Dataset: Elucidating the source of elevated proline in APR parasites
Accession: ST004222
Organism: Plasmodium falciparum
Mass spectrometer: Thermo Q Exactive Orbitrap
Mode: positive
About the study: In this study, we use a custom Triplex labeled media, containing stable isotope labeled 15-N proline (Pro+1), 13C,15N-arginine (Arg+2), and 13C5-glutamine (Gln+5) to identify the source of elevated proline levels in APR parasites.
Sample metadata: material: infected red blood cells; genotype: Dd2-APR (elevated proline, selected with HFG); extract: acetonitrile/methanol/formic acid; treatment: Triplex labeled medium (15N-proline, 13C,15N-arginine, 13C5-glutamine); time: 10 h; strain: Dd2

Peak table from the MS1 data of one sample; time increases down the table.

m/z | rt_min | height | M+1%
692.523 | 5.54 | 5.7e5 | 46
339.290 | 5.54 | 5.4e5 | -
304.164 | 5.54 | 4.4e5 | -
214.009 | 5.54 | 2.7e5 | -
676.491 | 5.55 | 1.6e5 | -
77.038 | 5.55 | 7.6e5 | -
212.238 | 5.55 | 3.1e5 | -
195.123 | 5.55 | 2.3e5 | -
216.094 | 5.55 | 1.8e5 | -
332.168 | 5.56 | 8.4e5 | -
664.492 | 5.56 | 1.7e5 | -
616.019 | 5.56 | 1.7e5 | -
340.293 | 5.56 | 1.6e5 | -
332.272 | 5.56 | 5.2e5 | -
214.007 | 5.57 | 2.9e5 | -
131.930 | 5.57 | 2.4e5 | -
200.192 | 5.57 | 1.6e5 | -
301.736 | 5.57 | 1.5e5 | -
111.020 | 5.57 | 6.2e5 | -
109.023 | 5.57 | 1.9e5 | -
306.893 | 5.58 | 2.1e5 | -
139.988 | 5.58 | 7.2e5 | -
77.038 | 5.58 | 7.0e5 | -
76.073 | 5.58 | 5.3e5 | -
186.981 | 5.58 | 2.2e5 | -
154.042 | 5.58 | 2.2e5 | -
301.741 | 5.58 | 2.2e5 | -
789.548 | 5.58 | 1.9e5 | -
657.204 | 5.58 | 5.5e5 | -
627.535 | 5.58 | 3.0e5 | 53
319.161 | 5.58 | 2.9e5 | -
790.560 | 5.58 | 2.9e5 | 49
293.085 | 5.58 | 1.8e5 | -
616.349 | 5.58 | 1.6e5 | -
605.551 | 5.59 | 3.4e5 | 45
328.322 | 5.59 | 2.3e5 | -
214.055 | 5.59 | 2.2e5 | -
203.931 | 5.59 | 1.8e5 | -
277.090 | 5.59 | 1.7e5 | -
306.898 | 5.59 | 1.7e5 | -
616.125 | 5.60 | 2.4e5 | -
431.393 | 5.60 | 1.6e5 | -
77.038 | 5.60 | 6.7e5 | -
223.989 | 5.60 | 3.7e5 | -
332.494 | 5.60 | 2.6e5 | -
195.158 | 5.60 | 1.9e5 | -
788.544 | 5.61 | 4.0e5 | -
287.889 | 5.61 | 3.2e5 | -
89.507 | 5.61 | 2.3e5 | -
786.528 | 5.61 | 1.8e5 | -
634.179 | 5.61 | 1.7e5 | -
386.400 | 5.61 | 1.6e5 | -
374.342 | 5.61 | 6.9e5 | 31
430.390 | 5.61 | 5.6e5 | -
309.327 | 5.61 | 3.9e5 | -
603.536 | 5.61 | 3.7e5 | -
658.207 | 5.61 | 2.3e5 | -
312.363 | 5.61 | 2.0e5 | -
399.251 | 5.61 | 1.9e5 | -
732.555 | 5.62 | 5.3e5 | 54
619.186 | 5.62 | 5.1e5 | -
304.157 | 5.62 | 2.7e5 | -
760.513 | 5.62 | 1.7e5 | -
214.101 | 5.62 | 2.1e5 | -
216.096 | 5.62 | 2.0e5 | -
763.532 | 5.63 | 1.9e5 | -
98.512 | 5.63 | 1.2e6 | -
186.222 | 5.63 | 9.1e5 | 13
616.230 | 5.63 | 2.3e5 | 45
669.181 | 5.63 | 2.3e5 | 44
114.092 | 5.63 | 1.8e5 | -
328.916 | 5.64 | 3.0e5 | -
583.325 | 5.64 | 2.1e5 | -
214.054 | 5.64 | 1.8e5 | -
131.974 | 5.64 | 1.5e5 | -
300.290 | 5.64 | 9.3e5 | 22
593.443 | 5.64 | 1.8e5 | 66
318.887 | 5.64 | 1.7e5 | -
110.522 | 5.64 | 1.6e5 | -
205.017 | 5.64 | 1.5e5 | -
762.529 | 5.65 | 3.6e5 | -
416.374 | 5.65 | 2.6e5 | 29
330.316 | 5.65 | 2.5e5 | -
371.228 | 5.65 | 1.7e5 | 16
388.255 | 5.66 | 8.2e5 | 18
281.295 | 5.66 | 3.7e5 | 27
214.079 | 5.66 | 2.2e5 | -
402.358 | 5.66 | 3.5e5 | 27
214.007 | 5.66 | 2.6e5 | -
214.056 | 5.68 | 2.2e5 | -
77.038 | 5.68 | 6.8e5 | -
358.368 | 5.68 | 6.0e5 | -
286.311 | 5.68 | 4.8e5 | 26
284.295 | 5.69 | 3.1e5 | 18
340.394 | 5.69 | 2.9e5 | 35
330.337 | 5.69 | 3.3e5 | 24
326.379 | 5.70 | 6.2e5 | 26
734.148 | 5.70 | 4.0e5 | 51
651.146 | 5.70 | 3.1e5 | 55
677.136 | 5.70 | 1.9e5 | -
697.212 | 5.70 | 1.7e5 | -
259.202 | 5.70 | 1.6e5 | -
377.361 | 5.71 | 1.6e5 | -
214.007 | 5.72 | 2.4e5 | -
214.101 | 5.72 | 2.2e5 | -
423.289 | 5.72 | 1.9e5 | -
376.358 | 5.72 | 4.8e5 | -
214.173 | 5.73 | 2.4e5 | -
616.124 | 5.73 | 1.5e5 | -
243.288 | 5.74 | 4.2e5 | -
141.959 | 5.74 | 1.0e6 | -
319.161 | 5.74 | 2.3e5 | -
303.309 | 5.74 | 1.9e5 | -
319.283 | 5.74 | 1.8e5 | -
216.096 | 5.74 | 1.7e5 | -
244.264 | 5.75 | 4.2e5 | 19
302.306 | 5.76 | 9.6e5 | -
318.280 | 5.76 | 8.0e5 | -
200.238 | 5.76 | 6.9e5 | 14
298.347 | 5.76 | 5.4e5 | -
214.100 | 5.76 | 2.0e5 | -
119.069 | 5.77 | 2.1e5 | -
186.222 | 5.78 | 7.3e5 | -
77.038 | 5.78 | 6.4e5 | -
214.123 | 5.78 | 2.0e5 | -
214.100 | 5.78 | 1.8e5 | -
615.456 | 5.78 | 1.7e5 | 90
245.186 | 5.78 | 6.3e5 | -
684.165 | 5.78 | 6.1e5 | -
487.179 | 5.78 | 2.9e5 | 26
608.393 | 5.78 | 1.6e5 | 41
509.161 | 5.80 | 2.1e5 | 33
141.959 | 5.82 | 1.0e6 | 2
113.964 | 5.82 | 3.4e5 | -
685.168 | 5.82 | 2.7e5 | -
360.290 | 5.82 | 2.3e5 | 34
107.070 | 5.82 | 1.8e5 | -
318.301 | 5.84 | 2.1e5 | 24
188.152 | 5.85 | 3.0e5 | -
288.290 | 5.85 | 2.3e5 | -
372.348 | 5.85 | 2.7e5 | 28
274.274 | 5.85 | 1.7e5 | -
246.095 | 5.85 | 1.7e5 | -
256.300 | 5.86 | 3.3e5 | 22
320.295 | 5.86 | 8.1e5 | 21
746.571 | 5.86 | 2.1e5 | 39
230.140 | 5.86 | 2.0e5 | -
558.320 | 5.86 | 1.9e5 | 24
214.101 | 5.87 | 1.9e5 | -
130.143 | 5.89 | 2.1e5 | -
299.306 | 5.89 | 2.2e5 | -
214.079 | 5.89 | 1.9e5 | -
530.289 | 5.89 | 3.7e5 | 29
214.171 | 5.89 | 2.2e5 | -
365.106 | 5.90 | 5.9e5 | -
214.055 | 5.91 | 1.7e5 | -
214.101 | 5.92 | 2.0e5 | -
278.093 | 5.93 | 2.3e5 | 24
214.125 | 5.93 | 2.0e5 | -
124.087 | 5.93 | 1.1e6 | -
455.189 | 5.93 | 3.4e5 | 25
432.281 | 5.93 | 5.9e5 | -
353.353 | 5.94 | 3.1e5 | 29
362.306 | 5.94 | 2.7e5 | -
130.145 | 5.94 | 1.9e5 | -
214.121 | 5.95 | 1.6e5 | -
142.123 | 5.96 | 3.1e5 | -
214.101 | 5.96 | 1.8e5 | -
173.108 | 5.97 | 9.5e5 | -
130.176 | 5.97 | 1.6e5 | -
214.079 | 5.97 | 1.8e5 | -
327.337 | 5.98 | 4.7e5 | -
170.081 | 5.99 | 1.1e6 | -
263.074 | 5.99 | 2.8e5 | -
152.071 | 5.99 | 1.8e5 | 8
271.275 | 5.99 | 1.6e5 | -
77.038 | 6.00 | 5.4e5 | -
214.173 | 6.01 | 2.0e5 | 13
127.073 | 6.02 | 1.9e5 | -
214.081 | 6.02 | 1.8e5 | -
124.076 | 6.02 | 1.6e5 | -
214.007 | 6.02 | 1.9e5 | -
126.022 | 6.03 | 6.3e5 | -
214.101 | 6.04 | 1.6e5 | -
189.124 | 6.04 | 7.4e5 | 10
169.986 | 6.04 | 3.9e5 | -
126.022 | 6.05 | 6.7e5 | -
369.384 | 6.05 | 5.0e5 | 25
266.173 | 6.05 | 1.9e5 | -
121.966 | 6.06 | 5.1e5 | -
103.956 | 6.06 | 3.7e5 | -
123.965 | 6.06 | 2.6e5 | -
530.325 | 6.10 | 1.7e5 | 36
124.087 | 6.10 | 9.7e5 | -
203.053 | 6.11 | 4.9e5 | -
138.996 | 6.13 | 4.2e5 | -
113.964 | 6.13 | 2.8e5 | -
272.259 | 6.13 | 2.8e5 | 14
154.991 | 6.13 | 1.8e5 | -
214.124 | 6.13 | 1.5e5 | -
502.294 | 6.13 | 5.7e5 | 27
107.070 | 6.13 | 2.0e5 | -
304.155 | 6.15 | 2.8e5 | -
98.512 | 6.15 | 2.3e5 | -
214.125 | 6.15 | 1.7e5 | -
250.178 | 6.15 | 4.4e5 | -
356.186 | 6.15 | 3.4e5 | -
214.100 | 6.15 | 1.5e5 | -
80.948 | 6.16 | 2.8e5 | -
480.309 | 6.16 | 1.6e5 | 28
476.307 | 6.17 | 4.4e5 | 24
228.060 | 6.17 | 1.8e5 | -
214.008 | 6.18 | 1.6e5 | -
453.344 | 6.18 | 1.7e5 | 25
214.172 | 6.19 | 1.7e5 | -
482.325 | 6.22 | 1.8e5 | 29
138.996 | 6.24 | 4.6e5 | 9
490.818 | 6.24 | 1.6e5 | -
159.969 | 6.25 | 1.1e6 | -
138.996 | 6.25 | 8.3e5 | 5
113.964 | 6.25 | 5.4e5 | -
139.988 | 6.25 | 4.2e5 | -
154.990 | 6.25 | 3.2e5 | -
172.957 | 6.25 | 2.5e5 | -
305.900 | 6.25 | 2.3e5 | -
287.889 | 6.25 | 2.2e5 | -
103.956 | 6.25 | 2.2e5 | -
180.990 | 6.25 | 2.0e5 | -
328.916 | 6.25 | 1.9e5 | -
183.989 | 6.25 | 1.7e5 | -
184.986 | 6.27 | 3.6e5 | -
152.107 | 6.27 | 2.2e5 | -
186.981 | 6.27 | 1.6e5 | -
110.020 | 6.27 | 8.1e5 | -
98.512 | 6.27 | 5.5e5 | -
138.092 | 6.28 | 2.0e5 | -
277.176 | 6.28 | 9.0e5 | 13
454.294 | 6.28 | 1.7e5 | 26
130.159 | 6.30 | 4.8e5 | -
265.090 | 6.31 | 2.9e5 | -
171.149 | 6.33 | 6.5e5 | -
165.114 | 6.34 | 2.7e5 | 11
385.379 | 6.35 | 2.8e5 | -
124.087 | 6.36 | 1.1e6 | -
164.930 | 6.36 | 2.8e5 | -
293.085 | 6.36 | 1.0e6 | -
329.317 | 6.37 | 1.7e5 | -
365.106 | 6.38 | 4.6e5 | -
329.280 | 6.38 | 2.2e5 | 17
520.334 | 6.39 | 3.5e5 | 28
136.048 | 6.41 | 4.4e5 | 5
87.055 | 6.41 | 2.2e5 | -
184.145 | 6.41 | 1.6e5 | 13
158.154 | 6.41 | 1.7e5 | -
124.087 | 6.45 | 9.1e5 | -
159.969 | 6.45 | 2.8e5 | -
766.575 | 6.46 | 1.0e6 | 47
244.075 | 6.46 | 6.2e5 | 13
182.986 | 6.47 | 9.9e5 | 5
141.959 | 6.47 | 4.8e5 | -
110.020 | 6.47 | 2.2e5 | -
98.512 | 6.47 | 1.6e5 | -
772.622 | 6.49 | 3.5e5 | 45
124.087 | 6.49 | 8.2e5 | -
276.102 | 6.49 | 5.7e5 | 11
752.560 | 6.49 | 2.3e5 | 44
770.606 | 6.49 | 3.4e5 | 49
86.951 | 6.50 | 2.1e5 | -
768.591 | 6.51 | 7.2e5 | 43
758.606 | 6.51 | 3.5e5 | 44
87.398 | 6.52 | 4.4e5 | -
87.734 | 6.53 | 2.7e5 | -
138.996 | 6.53 | 2.2e5 | -
87.623 | 6.53 | 6.0e5 | -
84.508 | 6.54 | 9.2e5 | -
87.399 | 6.54 | 5.4e5 | -
740.560 | 6.54 | 3.3e5 | 46
84.506 | 6.54 | 2.7e5 | -
87.510 | 6.54 | 2.6e5 | -
84.618 | 6.54 | 1.7e5 | -
87.397 | 6.54 | 1.6e5 | -
101.072 | 6.54 | 4.7e5 | -
87.175 | 6.55 | 2.3e5 | -
86.065 | 6.56 | 2.5e5 | -
728.560 | 6.56 | 5.8e5 | 43
427.362 | 6.56 | 4.9e5 | -
84.284 | 6.57 | 1.1e6 | -
84.283 | 6.57 | 3.3e5 | -
77.038 | 6.57 | 2.7e5 | -
771.572 | 6.57 | 2.1e5 | -
84.731 | 6.57 | 4.8e5 | -
716.560 | 6.58 | 7.0e5 | 47
190.144 | 6.58 | 6.8e5 | 12
190.395 | 6.58 | 3.0e5 | -
715.548 | 6.58 | 1.7e5 | -
122.097 | 6.58 | 2.0e5 | -
84.060 | 6.58 | 1.8e5 | -
770.569 | 6.59 | 4.9e5 | -
84.396 | 6.59 | 7.9e5 | -
84.618 | 6.59 | 7.7e5 | -
189.640 | 6.59 | 2.1e5 | -
746.606 | 6.60 | 1.1e6 | 51
714.544 | 6.60 | 3.2e5 | -
414.358 | 6.60 | 3.2e5 | -
82.951 | 6.61 | 3.5e5 | -
159.969 | 6.61 | 1.8e5 | -
81.617 | 6.61 | 1.1e6 | -
81.616 | 6.61 | 3.3e5 | -
726.545 | 6.61 | 2.5e5 | -
84.060 | 6.61 | 2.4e5 | -
704.560 | 6.61 | 2.4e5 | 59
750.496 | 6.62 | 1.8e5 | -
81.393 | 6.62 | 7.3e5 | -
718.575 | 6.62 | 4.8e5 | -
81.505 | 6.62 | 3.1e5 | -
81.392 | 6.62 | 2.3e5 | -
749.624 | 6.62 | 1.6e5 | -
424.343 | 6.63 | 3.7e5 | -
690.545 | 6.63 | 2.7e5 | 44
183.640 | 6.63 | 2.3e5 | -
734.053 | 6.63 | 2.1e5 | -
81.840 | 6.63 | 1.9e5 | -
128.131 | 6.63 | 1.0e6 | -
731.543 | 6.63 | 9.0e5 | -
81.727 | 6.63 | 2.6e5 | -
719.579 | 6.64 | 2.1e5 | -
77.038 | 6.64 | 2.9e5 | -
737.580 | 6.65 | 9.2e5 | 19
81.729 | 6.65 | 8.5e5 | -
81.840 | 6.65 | 2.0e5 | -
146.165 | 6.65 | 1.8e5 | -
400.343 | 6.66 | 1.0e6 | 26
718.539 | 6.66 | 9.0e5 | 45
754.537 | 6.66 | 8.9e5 | 54
720.590 | 6.66 | 8.4e5 | 47
769.559 | 6.66 | 5.0e5 | -
80.060 | 6.66 | 2.7e5 | -
743.541 | 6.66 | 2.6e5 | -
768.552 | 6.66 | 4.4e5 | -
770.062 | 6.66 | 2.3e5 | -
742.538 | 6.67 | 6.1e5 | -
221.092 | 6.67 | 2.1e5 | -
704.524 | 6.68 | 6.6e5 | 43
78.503 | 6.68 | 3.1e5 | -
77.038 | 6.68 | 3.1e5 | -
109.092 | 6.68 | 2.9e5 | -
371.327 | 6.68 | 2.5e5 | -
137.087 | 6.68 | 1.6e5 | -
728.522 | 6.69 | 9.7e5 | 50
157.110 | 6.69 | 3.4e5 | -
167.090 | 6.69 | 2.7e5 | -
126.119 | 6.69 | 2.0e5 | -
393.309 | 6.69 | 3.0e5 | 28
210.051 | 6.69 | 2.6e5 | -
157.110 | 6.70 | 3.5e5 | -
219.104 | 6.70 | 1.6e5 | -
692.523 | 6.71 | 4.0e5 | 47
217.094 | 6.71 | 1.6e5 | -
616.178 | 6.72 | 4.2e5 | 48
354.076 | 6.72 | 1.8e5 | -
77.038 | 6.72 | 2.6e5 | -
301.285 | 6.73 | 3.7e5 | 18
678.508 | 6.74 | 3.5e5 | 45
159.969 | 6.76 | 7.5e5 | -
138.996 | 6.76 | 5.8e5 | -
113.964 | 6.76 | 2.9e5 | -
139.988 | 6.76 | 2.7e5 | -
172.957 | 6.76 | 1.6e5 | -
77.038 | 6.77 | 2.8e5 | 7
182.082 | 6.78 | 8.3e5 | 10
165.055 | 6.78 | 4.1e5 | -
226.045 | 6.78 | 5.3e5 | 9
136.076 | 6.79 | 3.5e5 | -
608.386 | 6.79 | 1.6e5 | 35
124.087 | 6.80 | 6.3e5 | -
158.154 | 6.80 | 3.9e5 | 12
406.133 | 6.80 | 3.8e5 | -
121.966 | 6.80 | 5.3e5 | -
103.956 | 6.80 | 3.5e5 | -
123.965 | 6.80 | 2.4e5 | -
130.159 | 6.81 | 2.1e5 | -
138.996 | 6.82 | 2.6e5 | -
90.977 | 6.83 | 4.4e5 | -
146.165 | 6.83 | 1.1e6 | -
74.096 | 6.83 | 9.1e5 | -
292.133 | 6.83 | 8.6e5 | 13
365.278 | 6.83 | 8.1e5 | 20
343.296 | 6.83 | 5.6e5 | 22
250.178 | 6.83 | 3.2e5 | -
203.223 | 6.83 | 2.1e5 | -
129.139 | 6.84 | 2.7e5 | -
304.895 | 6.84 | 1.8e5 | -
87.055 | 6.85 | 1.8e5 | -
158.964 | 6.86 | 5.0e5 | -
90.977 | 6.87 | 4.5e5 | -
246.091 | 6.89 | 4.2e5 | 10
192.160 | 6.90 | 3.6e5 | -
312.041 | 6.91 | 2.6e5 | 10
121.966 | 6.93 | 3.6e5 | -
103.956 | 6.93 | 2.3e5 | -
